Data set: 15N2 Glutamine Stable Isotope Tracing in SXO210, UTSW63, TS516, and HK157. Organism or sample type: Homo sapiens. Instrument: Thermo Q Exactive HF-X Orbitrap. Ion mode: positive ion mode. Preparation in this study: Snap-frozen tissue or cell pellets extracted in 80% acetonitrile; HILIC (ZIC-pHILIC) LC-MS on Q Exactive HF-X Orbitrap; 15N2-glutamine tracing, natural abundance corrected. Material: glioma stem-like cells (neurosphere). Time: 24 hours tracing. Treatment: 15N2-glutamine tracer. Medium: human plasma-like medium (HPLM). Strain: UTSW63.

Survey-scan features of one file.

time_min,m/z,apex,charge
5.99,333.887,3.1e4,-
5.99,280.857,2.3e4,-
5.99,118.088,2.0e4,-
6.01,104.107,1.5e5,-
6.01,163.933,6.7e4,-
6.01,189.969,4.2e4,-
6.03,525.001,4.0e4,-
6.03,118.089,2.4e4,-
6.03,138.054,2.4e4,-
6.03,165.054,2.2e4,-
6.05,269.896,4.7e4,-
6.05,290.268,2.1e4,-
6.07,285.871,2.7e4,-
6.09,169.169,1.1e5,-
6.09,120.102,3.8e4,-
6.09,82.537,3.8e4,-
6.09,212.032,2.7e4,-
6.09,195.120,2.5e4,-
6.09,391.834,2.1e4,-
6.11,144.982,2.6e4,-
6.11,282.887,2.6e4,-
6.11,152.056,2.5e4,-
6.11,81.988,2.2e4,-
6.11,320.872,2.1e4,-
6.13,249.060,1.2e5,-
6.13,265.034,9.5e4,-
6.13,144.924,2.5e4,-
6.13,160.045,2.3e4,-
6.13,172.975,2.2e4,-
6.13,161.164,2.2e4,-
6.13,94.546,2.0e4,-
6.15,146.059,6.4e4,-
6.17,114.055,1.1e5,-
6.17,159.091,3.9e4,-
6.17,144.080,3.7e4,-
6.17,89.079,2.5e4,-
6.17,146.165,2.2e4,-
6.19,135.002,1.2e5,-
6.19,133.031,1.1e5,-
6.19,96.927,5.0e4,-
